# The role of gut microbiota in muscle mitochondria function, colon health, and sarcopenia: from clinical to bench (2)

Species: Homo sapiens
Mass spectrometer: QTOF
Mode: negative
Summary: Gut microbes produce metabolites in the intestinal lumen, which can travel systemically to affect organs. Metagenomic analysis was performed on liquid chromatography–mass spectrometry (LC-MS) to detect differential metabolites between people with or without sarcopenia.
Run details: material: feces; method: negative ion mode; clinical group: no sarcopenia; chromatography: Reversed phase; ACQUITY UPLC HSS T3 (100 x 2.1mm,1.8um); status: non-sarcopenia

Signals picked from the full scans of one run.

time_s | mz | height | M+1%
500 | 425.245 | 5.9e3 | 22
501 | 436.337 | 1.5e5 | 40
501 | 536.261 | 3.4e4 | 45
501 | 874.684 | 2.0e4 | 34
501 | 472.312 | 3.6e3 | 41
501 | 452.264 | 3.5e3 | 25
501 | 499.332 | 5.9e4 | 40
501 | 873.679 | 2.1e4 | -
501 | 389.269 | 8.9e3 | 23
501 | 378.248 | 7.3e3 | 17
501 | 171.139 | 6.1e3 | 10
501 | 351.230 | 6.0e3 | 17
501 | 550.328 | 2.2e3 | 40
501 | 521.313 | 2.1e3 | 46
502 | 315.253 | 2.0e4 | 16
503 | 199.805 | 2.2e3 | -
505 | 217.003 | 2.1e3 | -
507 | 185.154 | 1.9e3 | 16
509 | 452.277 | 1.8e3 | 24
510 | 449.326 | 2.6e3 | 29
511 | 515.303 | 3.5e3 | 29
511 | 219.977 | 1.8e3 | -
512 | 118.920 | 3.1e3 | -
513 | 243.196 | 2.6e3 | -
515 | 243.899 | 3.3e3 | -
516 | 209.949 | 2.8e3 | 19
518 | 479.246 | 2.3e3 | 31
520 | 537.254 | 1.6e3 | -
521 | 255.232 | 2.5e3 | 17
521 | 452.278 | 1.1e5 | 15
521 | 905.561 | 1.1e4 | 36
521 | 552.202 | 6.7e3 | 26
527 | 271.227 | 4.7e3 | 14
527 | 481.261 | 2.6e3 | 33
529 | 239.067 | 1.5e3 | -
530 | 537.323 | 2.8e3 | 32
530 | 199.170 | 1.5e3 | -
531 | 209.948 | 1.9e3 | -
533 | 295.227 | 1.2e4 | 16
536 | 355.263 | 3.1e3 | -
537 | 479.295 | 2.6e3 | -
538 | 478.292 | 1.3e4 | -
541 | 536.357 | 2.8e3 | 32
541 | 533.383 | 1.7e3 | 40
542 | 436.282 | 2.7e3 | 24
542 | 509.340 | 1.6e3 | 30
543 | 271.227 | 3.4e3 | 16
548 | 549.288 | 1.5e4 | 25
548 | 379.248 | 5.5e3 | 21
548 | 375.290 | 4.9e3 | 19
548 | 373.204 | 1.9e3 | -
555 | 297.243 | 5.8e3 | 20
557 | 134.895 | 5.2e4 | -
557 | 375.290 | 4.7e4 | 18
557 | 751.586 | 2.6e4 | 44
557 | 475.215 | 2.1e4 | 29
557 | 411.266 | 5.4e3 | 21
557 | 460.266 | 1.8e3 | -
558 | 462.297 | 3.6e3 | 23
563 | 297.242 | 3.9e3 | -
574 | 284.147 | 1.5e3 | -
574 | 199.170 | 1.2e5 | 8
574 | 281.172 | 3.1e3 | 13
576 | 205.160 | 1.7e3 | -
581 | 295.227 | 8.1e3 | 17
584 | 569.256 | 1.5e3 | 44
584 | 435.310 | 5.0e3 | 27
585 | 475.215 | 1.6e5 | 29
585 | 216.853 | 3.7e3 | 22
585 | 473.220 | 3.4e3 | 27
585 | 773.567 | 3.1e3 | 46
585 | 537.323 | 1.9e3 | 27
585 | 751.587 | 1.2e5 | 43
585 | 375.290 | 3.4e4 | 19
585 | 411.266 | 8.2e3 | 24
586 | 460.267 | 1.7e3 | 27
591 | 384.236 | 2.4e3 | 20
591 | 299.259 | 1.8e5 | 14
591 | 399.184 | 1.3e5 | 20
591 | 116.929 | 1.0e5 | -
591 | 335.235 | 4.0e4 | 14
591 | 99.926 | 2.4e4 | 11
591 | 117.929 | 7.7e3 | -
591 | 115.921 | 6.5e3 | -
591 | 132.900 | 3.9e3 | -
591 | 397.189 | 2.7e3 | -
591 | 621.505 | 2.5e3 | 44
592 | 135.895 | 1.1e4 | -
592 | 161.914 | 3.9e3 | -
592 | 114.934 | 3.1e3 | -
592 | 134.895 | 1.6e5 | -
592 | 136.892 | 4.1e4 | 8
596 | 373.274 | 5.4e3 | 24
597 | 313.217 | 1.7e3 | 19
605 | 333.219 | 1.6e3 | -
605 | 297.243 | 1.8e4 | 16
613 | 297.243 | 3.1e3 | -
622 | 297.243 | 7.8e3 | 18
623 | 61.989 | 4.0e3 | -
623 | 333.219 | 1.9e3 | 23
623 | 413.290 | 1.0e4 | 23
623 | 135.895 | 8.1e3 | -
624 | 134.895 | 1.3e5 | -
624 | 136.891 | 3.4e4 | 7
624 | 389.245 | 1.9e4 | 16
624 | 132.900 | 3.4e3 | -
624 | 59.015 | 1.5e3 | -
630 | 277.217 | 9.0e3 | 17
633 | 389.245 | 1.6e3 | -
634 | 271.227 | 6.0e3 | 14
634 | 61.989 | 3.3e3 | -
636 | 283.263 | 3.4e3 | 24
637 | 227.201 | 3.0e3 | 13
656 | 982.987 | 1.9e3 | -
657 | 234.819 | 2.0e3 | -
661 | 134.895 | 1.2e5 | 7
661 | 132.900 | 3.2e3 | -
662 | 279.232 | 2.1e3 | 23
663 | 158.939 | 4.8e4 | 9
663 | 99.926 | 1.9e4 | 10
663 | 379.157 | 7.3e3 | 26
663 | 117.929 | 5.4e3 | -
663 | 114.949 | 3.7e3 | 15
663 | 429.194 | 2.9e3 | 29
663 | 116.928 | 6.7e4 | -
663 | 455.210 | 2.7e4 | 25
663 | 391.261 | 1.4e4 | 17
663 | 114.934 | 2.5e3 | -
664 | 441.137 | 7.3e4 | 22
664 | 341.212 | 4.6e4 | 17
664 | 386.196 | 5.9e3 | 22
664 | 555.134 | 5.8e3 | 36
664 | 297.222 | 2.8e3 | 18
664 | 439.141 | 1.8e3 | 24
664 | 216.853 | 1.8e3 | -
664 | 156.944 | 1.5e3 | -
664 | 486.120 | 2.4e3 | 29
666 | 234.819 | 1.9e3 | 22
670 | 61.989 | 1.5e3 | -
672 | 161.914 | 7.9e3 | -
672 | 115.921 | 1.1e4 | -
692 | 1035.990 | 6.9e3 | -
693 | 134.894 | 5.9e4 | 7
693 | 343.227 | 1.3e4 | 21
693 | 443.151 | 6.7e3 | 30
693 | 114.949 | 2.1e3 | -
693 | 255.232 | 1.8e3 | 20
694 | 355.157 | 2.7e3 | 23
695 | 132.900 | 1.7e3 | -
695 | 137.892 | 1.6e3 | -
703 | 116.928 | 4.0e4 | -
703 | 381.173 | 2.5e4 | 24
703 | 158.939 | 2.4e4 | 9
703 | 117.928 | 3.2e3 | -
703 | 114.934 | 1.5e3 | -
704 | 1033.988 | 4.0e5 | -
708 | 498.914 | 2.9e3 | -
712 | 68.996 | 9.0e3 | -
713 | 154.973 | 6.5e3 | -
716 | 362.939 | 5.0e3 | -
717 | 384.934 | 2.3e3 | -
718 | 1034.990 | 7.5e4 | -
718 | 378.917 | 2.5e3 | -
720 | 112.986 | 1.2e5 | -
722 | 113.989 | 1.8e3 | -
722 | 248.960 | 8.7e3 | -
724 | 158.939 | 1.9e4 | -
724 | 146.966 | 2.6e3 | -
725 | 116.929 | 1.0e5 | -
725 | 99.926 | 1.4e4 | 8
725 | 117.929 | 8.0e3 | -
725 | 114.934 | 2.9e3 | -
725 | 118.927 | 2.1e3 | -
725 | 61.989 | 2.0e3 | -
725 | 281.248 | 1.7e4 | 15
725 | 143.991 | 3.2e3 | -
726 | 363.251 | 8.7e3 | 17
726 | 445.253 | 2.6e3 | 27
726 | 493.292 | 2.1e3 | 28
726 | 527.256 | 1.8e3 | -
726 | 141.017 | 1.1e5 | 3
726 | 417.321 | 2.8e4 | 17
726 | 59.015 | 1.8e4 | -
726 | 305.022 | 1.3e4 | -
726 | 387.025 | 9.8e3 | -
726 | 223.020 | 7.1e3 | -
726 | 469.028 | 4.7e3 | -
726 | 194.989 | 2.1e3 | -
727 | 118.918 | 4.2e4 | -
727 | 102.924 | 2.0e3 | -
728 | 283.028 | 2.4e3 | -
728 | 299.005 | 3.6e3 | 12
728 | 393.276 | 3.2e3 | 20
729 | 201.025 | 2.4e4 | 16
729 | 343.036 | 8.9e3 | 34
729 | 501.025 | 1.5e3 | -
729 | 441.016 | 1.5e3 | -
729 | 359.014 | 1.6e4 | 17
729 | 517.002 | 3.7e3 | 28
730 | 378.983 | 4.1e3 | 16
